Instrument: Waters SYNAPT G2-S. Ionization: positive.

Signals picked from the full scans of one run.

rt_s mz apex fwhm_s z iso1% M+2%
668 368.424 4.8e2 24 - - -
669 572.488 2.7e3 8 1 51 9
669 383.316 1.9e3 7 1 27 -
669 638.608 1.3e3 13 - - -
669 466.535 9.9e2 6 - - -
669 638.488 5.0e2 17 - - -
669 871.657 5.0e2 15 - - -
669 173.078 4.7e2 83 - - -
669 658.517 4.4e2 13 - - -
669 159.059 4.1e2 94 - - -
670 747.553 5.7e2 15 1 73 -
670 532.471 4.9e2 5 - - -
670 644.497 4.3e2 18 - - -
670 621.449 4.1e2 24 - - -
670 230.140 3.9e2 32 - - -
670 548.442 3.8e2 6 - - -
671 680.487 6.6e2 6 - - -
671 733.508 5.2e2 29 - - -
672 708.562 2.7e3 5 1 48 12
672 439.198 6.7e2 10 - - -
672 639.609 6.5e2 14 - - -
672 780.552 4.3e2 5 - - -
672 1147.754 4.1e2 6 - - -
672 483.223 3.8e2 11 - - -
673 644.462 1.4e3 8 - - -
673 448.376 1.0e3 4 - - -
673 708.508 6.5e2 9 - - -
673 736.538 6.2e2 7 - - -
673 709.514 5.4e2 10 - - -
673 665.387 4.2e2 67 - - -
673 842.707 3.8e2 55 - - -
674 731.492 2.2e3 9 - - -
674 732.498 1.9e3 13 - - -
674 607.391 1.9e3 9 1 56 -
674 721.506 1.7e3 6 1 48 14
674 736.545 8.4e2 8 - - -
674 449.360 8.3e2 4 - - -
674 495.264 8.2e2 6 - - -
674 737.546 6.6e2 5 - - -
674 680.476 5.2e2 9 - - -
674 702.535 4.3e2 32 - - -
674 640.586 3.8e2 44 - - -
674 172.095 3.8e2 10 - - -
674 694.497 3.7e2 8 - - -
675 551.329 7.7e2 9 1 46 -
675 577.333 7.2e2 27 - - -
675 708.515 7.0e2 9 - - -
675 533.305 6.4e2 12 - - -
675 687.452 5.4e2 11 - - -
675 580.515 5.4e2 11 1 55 -
676 704.409 3.9e2 8 - - -
677 732.510 1.7e3 43 - - -
677 694.549 7.0e2 9 - - -
677 776.542 6.9e2 13 - - -
677 782.608 5.8e2 8 - - -
677 665.473 5.4e2 7 - - -
677 724.611 4.3e2 11 - - -
677 550.414 4.2e2 23 - - -
679 664.535 2.1e3 5 1 52 -
679 688.483 1.5e3 79 - - -
679 726.535 9.0e2 48 - - -
679 914.756 5.6e2 41 - - -
679 761.607 4.9e2 26 - - -
679 813.599 4.3e2 12 - - -
679 356.286 4.3e2 12 - - -
679 748.561 3.9e2 10 - - -
679 820.564 3.8e2 26 - - -
680 694.634 6.0e2 34 - - -
680 809.573 3.8e2 15 - - -
680 794.597 3.8e2 23 - - -
681 693.529 2.8e3 12 2 61 -
681 577.339 6.2e2 7 - - -
681 952.726 4.7e2 82 - - -
682 487.305 6.6e2 5 - - -
682 719.523 5.8e2 10 - - -
682 594.372 5.3e2 17 - - -
682 649.477 4.2e2 27 - - -
683 485.303 4.7e3 5 - - -
683 469.328 3.3e3 5 1 30 -
683 533.310 7.5e2 35 - - -
683 601.434 7.5e2 30 - - -
683 499.317 5.3e2 11 - - -
683 656.494 5.0e2 9 - - -
684 612.555 1.4e3 7 1 43 -
684 936.824 5.4e2 7 - - -
684 672.542 4.1e2 9 - - -
685 826.619 7.3e2 9 - - -
685 284.334 6.6e2 7 - - -
685 773.607 5.0e2 12 - - -
685 734.538 4.0e2 30 - - -
685 664.462 3.9e2 20 - - -
686 732.519 9.3e2 26 - - -
686 701.528 3.9e2 24 - - -
687 620.510 1.6e3 6 - - -
687 577.439 9.0e2 7 - - -
687 770.561 6.9e2 35 - - -
687 717.506 5.7e2 33 1 68 -
687 787.581 4.3e2 29 - - -
687 562.566 4.2e2 6 - - -
688 733.534 8.2e2 6 - - -
